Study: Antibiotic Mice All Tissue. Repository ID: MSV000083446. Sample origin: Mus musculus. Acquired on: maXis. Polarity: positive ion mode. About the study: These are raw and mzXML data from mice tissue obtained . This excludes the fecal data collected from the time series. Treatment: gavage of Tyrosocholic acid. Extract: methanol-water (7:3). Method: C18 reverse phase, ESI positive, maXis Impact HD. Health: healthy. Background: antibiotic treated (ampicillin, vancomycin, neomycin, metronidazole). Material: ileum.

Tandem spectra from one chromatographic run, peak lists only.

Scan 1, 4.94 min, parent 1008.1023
MZ,height [%]
464.2816,100
465.2862,27
466.2956,11
480.2868,9
482.2926,67
483.2906,34
498.2889,22
500.3013,48
501.3102,13
502.3073,9
516.2966,24
522.2839,15
999.6031,29
1000.6237,10

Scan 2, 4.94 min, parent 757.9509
MZ,height [%]
462.2544,20
463.2596,10
464.2782,100
465.2834,29
466.2801,17
480.2746,16
481.2770,5
482.2858,23
483.2892,10
498.2799,10
500.3057,13
504.2736,7
516.2855,6
522.2764,18

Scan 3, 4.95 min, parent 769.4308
MZ,height [%]
187.1201,6
463.2626,11
464.1960,8
464.2831,100
465.2331,6
465.2889,37
466.2859,11
480.2771,11
481.2712,6
482.2901,23
483.2899,10
498.2782,7
504.2746,5
522.2851,17

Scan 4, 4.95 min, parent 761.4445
MZ,height [%]
260.1948,5
462.2630,13
464.2809,100
465.2874,34
466.2844,14
480.2821,9
482.2947,31
483.2995,14
484.2923,6
498.2954,8
500.3039,8
501.3110,6
522.2830,27
523.2865,9

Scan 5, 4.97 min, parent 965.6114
MZ,height [%]
299.1365,15
337.2532,25
412.2829,62
413.2859,17
430.2917,50
431.2903,24
448.3069,53
464.2802,100
465.2868,39
466.1951,40
466.3103,64
467.3285,17
475.1757,38
482.2937,35

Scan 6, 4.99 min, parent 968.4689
MZ,height [%]
163.0547,11
299.1363,9
464.2820,100
465.2845,35
466.1942,31
466.2866,18
475.1727,43
476.1715,11
482.2937,78
483.2973,34
484.3009,15
500.3054,24
761.3217,10
937.3325,19

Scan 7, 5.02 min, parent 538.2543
MZ,height [%]
86.0963,11
146.1187,9
148.0032,30
159.0900,18
159.1178,16
184.0719,12
211.1437,11
235.1402,9
251.1763,11
502.2361,11
502.2644,12
520.2377,14
536.2411,10
538.2502,100

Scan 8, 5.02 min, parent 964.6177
MZ,height [%]
213.1256,7
299.1503,7
395.3015,8
414.3113,7
431.3158,8
448.3186,8
462.2525,9
463.2650,7
464.2819,100
465.2862,39
466.2836,17
476.1397,7
482.2928,21
530.3667,7

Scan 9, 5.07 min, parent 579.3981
MZ,height [%]
120.0810,17
129.0632,29
147.0746,20
263.1356,100
264.1378,19
524.2817,23
525.3649,27
526.3657,22
538.2389,16
542.2792,16
543.2861,27
543.3786,43
544.3746,25
560.3024,75

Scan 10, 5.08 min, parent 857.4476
MZ,height [%]
133.0611,34
187.0706,25
201.1229,13
204.0955,86
243.1301,15
254.1525,23
272.1614,20
333.1360,60
385.2401,35
446.2278,30
498.2700,24
516.2833,100
517.2861,26
816.3958,30

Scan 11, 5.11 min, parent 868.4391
MZ,height [%]
201.0786,16
204.0932,68
207.0605,17
272.1597,22
333.1330,18
357.2466,22
385.2075,18
385.2463,25
446.2160,19
488.2788,18
516.2023,16
516.2773,100
517.2829,38
538.2635,17

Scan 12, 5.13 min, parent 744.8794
MZ,height [%]
86.1004,7
130.0504,12
147.0763,100
159.0995,7
185.1660,6
229.0975,7
242.1467,9
260.1591,62
261.1587,8
342.1827,15
462.2607,9
488.2510,49
489.2601,11
490.2498,11

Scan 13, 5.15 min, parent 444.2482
MZ,height [%]
84.0791,6
93.0702,6
94.0655,7
122.0609,10
122.0947,6
130.0506,26
136.0762,14
138.0906,100
139.0954,12
140.1048,6
148.0605,13
163.1421,6
207.1449,15
251.1731,25

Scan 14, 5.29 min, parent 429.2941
MZ,height [%]
105.0696,52
107.0836,50
133.0991,63
143.0810,40
145.0989,65
147.1146,64
159.1160,100
161.1293,40
171.1130,36
173.1316,42
183.1128,38
187.1466,38
199.1450,37
213.1596,44

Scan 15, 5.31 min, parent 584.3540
MZ,height [%]
86.0966,10
88.0377,13
130.0497,100
162.0205,20
173.1284,10
187.1481,13
201.1628,13
215.1764,10
255.2086,13
351.3034,13
401.2829,27
402.2828,13
548.3253,16
558.0121,8

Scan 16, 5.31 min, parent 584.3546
MZ,height [%]
129.0978,8
130.0482,100
131.0526,11
149.1342,7
162.0190,14
175.1479,9
187.1392,6
201.1646,14
253.1924,11
351.3039,11
401.2791,16
402.2867,7
506.3194,8
548.3241,10

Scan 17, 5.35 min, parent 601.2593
MZ,height [%]
120.0757,9
129.1006,18
136.0775,7
173.0867,8
185.1268,7
197.0827,21
198.0857,20
249.1588,8
257.1285,9
271.1377,10
285.1240,16
299.1342,100
300.1377,48
303.1345,9

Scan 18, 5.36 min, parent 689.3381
MZ,height [%]
136.0746,12
146.0567,10
151.0734,12
159.0915,16
174.0549,14
192.0624,21
201.1233,10
227.1408,19
319.2339,14
337.2463,58
338.2487,15
462.2596,100
463.2690,37
464.2653,10

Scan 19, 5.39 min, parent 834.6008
MZ,height [%]
355.2590,61
356.2620,17
357.2643,2
373.2687,100
374.2731,22
375.2747,4
391.2782,14
426.1920,4
426.3150,45
427.3191,11
431.2719,3
817.5757,3

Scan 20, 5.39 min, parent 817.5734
MZ,height [%]
245.1468,2
337.2452,3
338.2544,2
355.2051,3
355.2571,100
356.2616,29
357.2678,2
373.2687,61
374.2713,17
375.2735,3
391.2783,4

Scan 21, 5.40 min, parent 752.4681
MZ,height [%]
120.0814,5
122.0218,5
155.1401,6
222.1838,16
223.1667,27
239.1445,23
258.1476,7
280.1695,5
326.1726,21
327.1613,15
328.1637,4
344.1846,100
345.1868,16
346.1874,8

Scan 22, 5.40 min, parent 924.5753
MZ,height [%]
337.2571,18
355.2594,34
356.2589,19
373.2701,19
462.2612,100
463.2657,32
464.2689,21
480.2686,97
481.2828,33
496.2712,14
498.2831,36
516.2971,17
517.2945,14
921.9916,24

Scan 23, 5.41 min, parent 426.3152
MZ,height [%]
85.0272,20
105.0679,18
107.0842,17
137.0936,17
147.1157,23
159.1155,13
185.1300,17
199.1459,23
213.1609,35
223.1454,12
245.1487,18
249.1814,26
355.2592,100
356.2635,26

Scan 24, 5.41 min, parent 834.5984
MZ,height [%]
110.0712,7
120.0775,11
129.0995,6
136.0731,5
187.1013,8
355.2566,85
356.2600,22
357.2599,12
373.2722,100
374.2733,28
391.2778,19
426.3176,31
427.3160,12
462.2612,8

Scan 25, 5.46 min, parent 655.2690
MZ,height [%]
93.0711,4
129.1013,5
156.0762,4
159.0925,4
165.0815,6
175.1207,4
177.0553,5
187.1451,4
189.1283,5
263.1354,6
341.1173,5
461.2640,8
462.2581,6
655.2675,100

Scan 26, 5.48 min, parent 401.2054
MZ,height [%]
80.0546,8
91.0529,8
109.0500,8
109.0953,8
110.0548,9
151.0187,10
177.1247,8
222.1501,9
222.1825,100
223.1846,14
239.1442,21
262.1791,20
263.1730,11
280.1776,24

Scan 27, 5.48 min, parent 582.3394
MZ,height [%]
95.0872,9
120.0091,10
120.0795,8
138.0214,9
145.0621,10
148.0742,8
149.1287,8
162.0199,100
180.0305,13
184.0686,10
194.0741,12
297.1214,33
349.2560,8
349.3038,8

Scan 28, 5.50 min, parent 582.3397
MZ,height [%]
120.0783,15
126.0196,14
129.1009,13
136.0749,13
147.1172,10
159.0892,17
162.0170,57
180.0318,17
184.0669,21
228.1091,9
269.1244,12
297.1187,100
298.1197,17
299.1156,9

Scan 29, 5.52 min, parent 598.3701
MZ,height [%]
109.0991,36
130.0475,36
162.0193,29
164.0349,35
199.1468,22
251.1745,26
253.1929,30
255.2053,32
295.2383,23
363.3001,100
364.3045,31
381.3117,56
526.3333,39
544.3340,30

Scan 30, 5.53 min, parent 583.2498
MZ,height [%]
143.1135,9
147.1102,12
148.0606,8
201.1197,16
253.1327,13
277.1524,11
279.1099,9
297.0788,12
297.1206,100
298.1256,9
299.1263,19
381.1620,9
390.1934,9
583.2411,39

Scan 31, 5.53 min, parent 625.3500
MZ,height [%]
331.9577,3
351.9624,3
393.9663,6
395.2916,7
396.2924,4
415.3091,3
455.9844,4
475.9917,6
477.9821,7
540.0033,19
541.0034,3
558.0115,4
622.0244,100
623.0283,40

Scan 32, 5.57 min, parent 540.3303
MZ,height [%]
126.0214,32
135.1147,38
145.1003,26
147.1171,40
148.0027,60
159.1140,25
161.1307,52
175.1466,36
187.1453,33
201.1618,100
215.1771,30
255.2071,35
379.2967,61
504.3129,50

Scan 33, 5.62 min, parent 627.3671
MZ,height [%]
141.0160,11
145.0960,10
147.1142,10
163.1453,11
175.1453,13
189.1616,9
201.1643,13
215.1771,11
397.3073,40
398.3131,10
415.3197,100
416.3185,34
455.3179,10
624.0236,15

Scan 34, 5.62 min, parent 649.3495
MZ,height [%]
129.0997,7
173.1249,7
184.0719,7
184.1030,8
200.1383,8
293.2079,7
311.2131,6
415.3080,7
416.3244,9
471.2964,6
473.3182,100
474.3223,30
475.3242,11
491.3274,6

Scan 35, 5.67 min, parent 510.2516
MZ,height [%]
86.0979,13
95.0879,6
138.0521,14
154.0755,6
204.1364,7
251.1264,11
254.1094,10
281.1168,9
282.1060,7
300.1149,35
367.1961,18
413.1972,39
414.2023,14
510.2517,100

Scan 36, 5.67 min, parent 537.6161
MZ,height [%]
129.1007,24
136.0742,40
148.0054,17
156.0939,16
175.1172,23
184.0725,29
201.1177,100
229.1136,19
377.2816,23
413.2665,20
459.3345,20
502.2854,35
503.2933,20
504.3070,65

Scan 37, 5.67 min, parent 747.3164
MZ,height [%]
102.0571,7
120.0770,8
136.0718,6
173.0919,6
175.1202,5
213.0775,6
229.0968,6
299.1323,100
300.1390,20
332.1643,7
456.2135,7
461.1869,20
462.1832,11
494.2293,5

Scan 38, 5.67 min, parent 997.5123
MZ,height [%]
116.0710,6
229.1142,3
229.1491,3
299.1425,4
373.2052,3
374.2140,4
430.3376,3
475.1706,10
482.3433,3
488.2618,3
510.1633,3
510.2511,100
511.2575,30
512.2634,4

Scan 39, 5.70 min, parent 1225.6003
MZ,height [%]
287.1373,2
299.1302,19
423.3519,3
463.1746,3
475.1649,100
476.1638,23
477.1722,5
494.3440,3
565.3592,2
585.2651,6
761.2952,29
762.2899,12
763.3015,2
1003.4559,3

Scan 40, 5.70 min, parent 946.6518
MZ,height [%]
411.2852,25
412.2845,9
429.2460,4
429.2939,56
430.3029,15
431.3113,4
447.3072,10
448.3054,4
475.1552,5
482.2542,4
482.3440,100
483.3463,29
484.3477,8
487.2997,8

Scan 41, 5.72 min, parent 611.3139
MZ,height [%]
102.0530,13
127.0426,9
136.0721,13
145.1041,12
201.1203,100
229.1174,17
263.1881,11
378.1763,9
383.3208,10
384.3424,8
415.3112,9
511.2382,10
559.3660,10
573.2777,9

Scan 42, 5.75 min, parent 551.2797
MZ,height [%]
130.0823,5
151.0733,100
163.1453,7
175.0754,49
177.0889,10
191.1048,23
201.1584,7
205.1168,13
217.0830,33
218.0906,8
247.0918,11
248.1022,6
273.0751,9
291.0873,10

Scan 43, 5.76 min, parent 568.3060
MZ,height [%]
99.0838,10
120.0810,10
141.0168,18
151.0745,100
175.0730,34
187.1492,10
191.1024,36
195.0859,14
198.0874,45
205.1187,22
219.1329,19
226.0816,52
237.1766,10
245.1465,11

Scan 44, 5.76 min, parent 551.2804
MZ,height [%]
118.0831,7
129.0965,9
151.0731,100
152.0778,18
175.0752,25
177.0851,8
191.1020,17
193.1606,9
205.1215,10
216.0762,7
217.0828,22
247.0951,12
291.0916,8
551.2847,7

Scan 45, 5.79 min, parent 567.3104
MZ,height [%]
116.0688,8
120.0868,8
123.0566,7
126.0207,7
129.0988,8
151.0710,7
155.0665,9
175.0721,7
198.0882,57
226.0431,11
226.0810,100
227.0867,14
301.1430,10
339.1698,11

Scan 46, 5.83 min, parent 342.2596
MZ,height [%]
84.0849,9
85.0297,100
86.0225,7
93.0715,10
131.0843,6
132.0840,6
135.0811,5
144.1005,10
145.1008,10
146.0986,8
157.0497,11
171.0796,5
199.1768,5
295.1143,5

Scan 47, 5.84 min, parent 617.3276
MZ,height [%]
120.0816,13
151.0749,100
165.0901,15
175.0735,40
191.1016,30
205.1207,21
206.1211,13
213.1638,14
217.0848,44
219.1329,13
247.0906,28
291.0826,20
299.1352,24
401.3356,13

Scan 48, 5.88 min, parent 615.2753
MZ,height [%]
84.0458,8
132.1059,7
159.0896,9
173.1249,18
183.1132,6
201.1252,8
217.0820,7
218.1212,7
253.1209,7
275.2059,7
303.1338,16
313.1524,100
314.1557,24
315.1564,7

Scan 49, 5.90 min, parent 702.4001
MZ,height [%]
110.0747,9
147.1142,10
199.1427,8
229.1550,13
301.1459,9
333.1779,100
334.1813,19
446.2661,11
474.2531,33
587.3356,26
588.3450,23
699.3525,65
700.3093,13
700.3651,16

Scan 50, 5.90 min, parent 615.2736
MZ,height [%]
86.0972,11
112.0865,8
120.0814,9
123.0437,7
159.0902,16
173.1117,8
173.1285,12
217.0767,13
249.1531,9
285.1071,7
285.1591,7
313.1532,100
314.1525,20
441.3192,8

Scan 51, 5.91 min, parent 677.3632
MZ,height [%]
86.0933,9
109.0949,10
163.0570,8
163.1475,19
173.1194,11
243.2053,51
261.2173,100
262.2207,26
335.2529,41
336.2550,12
353.2645,80
354.2672,24
497.3145,18
587.2865,10

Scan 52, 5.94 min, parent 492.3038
MZ,height [%]
84.0416,4
86.1019,8
104.1072,11
137.0599,5
146.9761,8
159.0905,13
184.0710,100
185.0747,13
189.1223,6
199.0397,4
205.1147,4
258.1090,6
285.2390,6
492.2967,5

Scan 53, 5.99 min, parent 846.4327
MZ,height [%]
119.0845,75
120.0862,9
135.0797,24
136.0820,5
147.0642,7
281.1350,29
282.1315,3
415.2048,100
416.2095,25
417.2115,7
432.2311,5
437.1872,18

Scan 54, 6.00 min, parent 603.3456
MZ,height [%]
135.1142,9
141.0149,16
151.0727,100
152.0745,15
175.0719,11
177.0834,13
191.1037,40
191.1822,8
205.1162,17
206.1158,11
215.1336,7
219.1276,8
248.0882,8
327.1010,10

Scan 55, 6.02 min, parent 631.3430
MZ,height [%]
109.1005,12
123.0460,9
159.0844,9
165.0922,9
173.0902,8
175.0722,8
181.0083,10
189.1662,9
199.0144,12
397.3022,8
453.2647,8
455.3057,100
456.3066,31
473.3201,12

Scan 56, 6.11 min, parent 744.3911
MZ,height [%]
129.1022,8
136.0746,8
159.0973,9
165.0880,100
166.0947,8
263.1385,7
291.2678,15
302.0994,7
306.2727,7
346.1934,9
404.2810,11
416.2827,30
550.3496,8
568.3696,7

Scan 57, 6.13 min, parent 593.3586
MZ,height [%]
97.0659,19
109.0628,19
129.1013,20
141.0141,23
165.0873,47
167.0700,29
235.1053,25
269.1859,100
271.2014,32
299.2346,22
381.3118,31
399.3205,49
417.3279,65
418.3340,18

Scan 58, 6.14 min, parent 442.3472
MZ,height [%]
85.0278,100
93.0696,6
109.0996,12
119.0845,13
120.0797,9
121.0990,12
133.0994,11
135.1121,8
144.0994,65
147.1158,12
161.1305,8
163.1465,7
221.1877,7
442.3426,59

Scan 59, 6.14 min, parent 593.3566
MZ,height [%]
95.0854,26
109.0994,27
141.0151,67
165.0843,54
167.0696,30
235.1006,39
255.1711,29
269.1859,88
271.1970,60
273.2090,23
299.2307,35
381.3047,54
399.3206,42
417.3281,100

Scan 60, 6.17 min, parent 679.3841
MZ,height [%]
95.0835,16
109.1000,13
123.1133,10
145.0463,10
151.1411,10
161.1277,12
163.0547,12
179.1782,12
245.2238,57
246.2245,13
263.2335,100
264.2351,23
337.2704,61
338.2746,13

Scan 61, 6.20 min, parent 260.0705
MZ,height [%]
130.0641,44
158.0606,36
159.0660,24
170.0588,19
174.0371,36
175.0427,50
200.0688,29
202.0269,18
203.0394,73
204.0457,29
212.0698,21
216.0461,100
230.0250,51
245.0490,84

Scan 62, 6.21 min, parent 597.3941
MZ,height [%]
95.0843,10
135.1175,17
141.0165,59
161.1313,10
189.1633,18
203.1779,19
215.1772,33
243.2105,13
257.2213,16
367.3268,10
385.3415,100
386.3390,29
543.3518,9
561.3742,12

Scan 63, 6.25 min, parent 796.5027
MZ,height [%]
104.1064,67
105.1088,4
232.0929,2
457.1501,2
457.2278,56
458.2289,23
494.3143,2
516.1642,3
516.2064,4
516.3000,100
517.3043,33
518.3000,4
519.3043,2

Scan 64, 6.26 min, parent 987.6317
MZ,height [%]
104.1055,11
129.1021,4
184.0682,11
337.2706,6
478.2735,5
478.3049,4
494.2417,6
494.3217,100
495.3265,21
501.2669,5
516.2958,12
568.2539,5
597.4219,5
987.6326,16

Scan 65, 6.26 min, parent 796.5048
MZ,height [%]
86.0968,6
104.0800,5
104.1076,46
135.1138,4
173.0979,4
184.0707,6
263.1061,7
297.1127,5
457.2250,40
458.2303,11
516.1987,5
516.3018,100
517.3029,13
518.3041,5

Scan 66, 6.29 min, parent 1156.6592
MZ,height [%]
120.0879,4
245.1263,4
337.2122,4
337.2697,100
338.2790,18
460.2763,6
478.2880,67
479.2556,6
479.2943,25
480.2899,5
494.3150,6
502.2792,4
516.2922,14
701.3955,4

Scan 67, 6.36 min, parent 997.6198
MZ,height [%]
104.1066,2
184.0708,100
185.0731,4
478.2907,3
482.3173,11
520.3332,92
521.3349,24
522.3403,4

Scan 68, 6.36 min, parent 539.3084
MZ,height [%]
86.0974,8
104.1065,8
137.1311,4
146.9794,81
164.9928,3
184.0724,57
240.0936,9
337.2701,57
338.2727,4
359.2487,9
483.2440,100
484.2438,13
502.2585,3
537.3066,3

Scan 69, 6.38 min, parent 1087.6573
MZ,height [%]
184.0710,100
185.0730,6
478.2853,5
520.3348,22
521.3400,7
542.3068,4
544.3333,64
545.3377,25
546.3357,6
566.3185,5
567.3118,3
568.3314,30
569.3371,9
1087.6605,25

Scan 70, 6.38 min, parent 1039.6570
MZ,height [%]
184.0706,100
478.2704,14
479.2928,17
482.3215,35
483.3146,13
520.3317,70
521.3324,34
526.2922,19
544.3361,24
545.3422,15
566.3070,15
568.3240,11
590.3099,15
1039.6595,13

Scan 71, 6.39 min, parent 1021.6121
MZ,height [%]
184.0703,100
185.0734,8
482.3277,7
502.2920,4
520.3322,16
521.3396,4
542.3063,4
544.3326,60
545.3365,21
546.3378,4
566.3268,6
568.3436,4
569.3372,4
590.3114,4

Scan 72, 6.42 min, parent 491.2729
MZ,height [%]
81.0735,8
95.0817,5
98.9849,10
104.1045,19
123.1116,6
133.0964,6
147.1210,9
155.0049,14
156.0126,6
184.0732,100
265.0756,7
265.2442,8
311.2529,7
337.2776,10

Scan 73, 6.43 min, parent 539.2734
MZ,height [%]
104.1070,94
121.1019,5
129.1026,5
146.9803,44
148.0023,5
155.0109,8
184.0679,14
216.9777,5
240.0997,9
337.2672,21
359.2487,5
473.2008,6
483.2458,100
484.2517,8

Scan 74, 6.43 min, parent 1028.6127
MZ,height [%]
104.1071,6
184.0720,12
502.3232,5
520.3347,100
521.3376,29
522.3412,5
542.3228,3

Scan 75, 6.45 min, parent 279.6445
MZ,height [%]
86.0966,14
104.1077,40
112.9905,30
125.0009,22
131.0014,21
136.9300,18
149.0126,23
154.9401,13
180.9562,22
184.0724,100
190.9619,20
198.9681,14
216.9783,36
228.9789,20

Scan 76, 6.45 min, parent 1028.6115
MZ,height [%]
104.1077,8
184.0708,12
520.3348,100
521.3399,27
522.3404,7

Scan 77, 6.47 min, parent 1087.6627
MZ,height [%]
104.1069,31
184.0707,14
520.3378,100
521.3381,24
522.3534,7
542.3162,24
544.3343,65
545.3418,16
566.3163,16
568.3333,86
569.3339,34
570.3441,11
590.3088,6
1087.6641,41

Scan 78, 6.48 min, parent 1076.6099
MZ,height [%]
104.1060,20
184.0703,13
313.2682,38
314.2806,11
454.2906,22
455.2945,12
520.3383,100
521.3382,40
522.3428,10
542.3210,14
544.3407,27
566.3154,25
568.3376,45
569.3453,12

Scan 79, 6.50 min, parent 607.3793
MZ,height [%]
110.0714,9
151.0737,100
152.0801,16
173.0931,8
175.0739,84
176.0796,15
216.0747,12
217.0828,64
218.0890,8
247.0970,36
277.2163,6
291.0860,27
413.3046,9
496.3496,18

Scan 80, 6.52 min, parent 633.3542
MZ,height [%]
121.1009,15
130.0873,22
133.1006,19
135.1176,16
143.0818,11
144.1030,15
145.1030,21
149.1363,15
155.0822,10
164.0384,11
165.0898,10
274.1068,15
411.2615,14
633.3530,100

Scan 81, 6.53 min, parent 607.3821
MZ,height [%]
141.0206,13
151.0753,100
152.0781,10
175.0759,92
176.0765,11
177.0907,8
191.1041,16
217.0850,75
218.0892,11
247.0960,42
291.0821,33
293.1031,7
496.3513,30
497.3547,11

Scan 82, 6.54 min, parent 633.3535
MZ,height [%]
85.0305,29
107.0852,14
119.0875,15
130.0864,31
131.0882,29
144.1003,31
149.1318,17
164.0369,31
171.1141,21
183.0638,22
274.1108,21
411.2542,20
456.3056,14
633.3488,100

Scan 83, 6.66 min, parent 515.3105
MZ,height [%]
86.0963,3
104.1067,49
146.9811,8
240.0990,2
313.2708,11
459.2450,100
460.2459,6
478.3275,8
515.3125,3

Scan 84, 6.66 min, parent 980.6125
MZ,height [%]
104.1066,11
184.0714,19
478.3294,3
496.2791,7
496.3361,100
497.3395,30
498.3364,7

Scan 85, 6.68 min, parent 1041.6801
MZ,height [%]
104.1068,17
184.0720,19
478.3287,5
496.3350,100
497.3405,31
498.3496,3
510.3527,3
518.3176,3
546.3527,81
547.3563,28
548.3725,3
599.4344,3
649.4650,3
1041.6804,30

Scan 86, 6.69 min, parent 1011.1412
MZ,height [%]
104.1077,19
105.1102,3
459.2446,3
496.3369,84
497.3370,24
498.3396,4
510.3579,2
518.3190,100
519.3217,22
520.3166,3
599.4361,4
991.6722,3
1011.1430,9

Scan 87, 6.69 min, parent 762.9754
MZ,height [%]
86.1005,2
104.1066,100
105.1076,10
184.0755,6
229.1153,2
459.2451,4
460.2449,3
496.3383,11
497.3452,3
515.3098,2
518.3144,40
519.3195,4
520.3024,2
762.9717,6

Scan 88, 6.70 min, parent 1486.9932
MZ,height [%]
104.1079,2
184.0628,3
496.3381,37
497.3400,7
989.5626,3
991.2242,2
991.6669,100
992.5281,2
992.6628,44
993.6686,14
994.6605,2
1272.4431,2
1480.9005,3
1486.9871,23

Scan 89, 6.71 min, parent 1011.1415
MZ,height [%]
104.1059,10
184.0725,3
480.3022,5
496.1999,2
496.2520,4
496.3397,100
497.3405,29
498.3503,4
518.3162,40
519.2693,2
519.3229,8

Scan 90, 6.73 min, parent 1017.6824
MZ,height [%]
104.1079,19
184.0718,78
480.3048,4
496.3370,100
497.3397,30
498.3543,5
502.2858,4
510.3456,4
518.3190,22
519.2803,4
519.3228,5
522.3521,73
523.3567,24
1017.6880,45

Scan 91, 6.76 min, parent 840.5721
MZ,height [%]
86.0981,3
146.9826,20
184.0744,15
207.1145,3
339.2871,8
340.2970,3
483.2526,3
485.2602,42
486.2682,11
522.3500,7
542.3247,6
544.3380,100
545.3450,31
546.3498,12
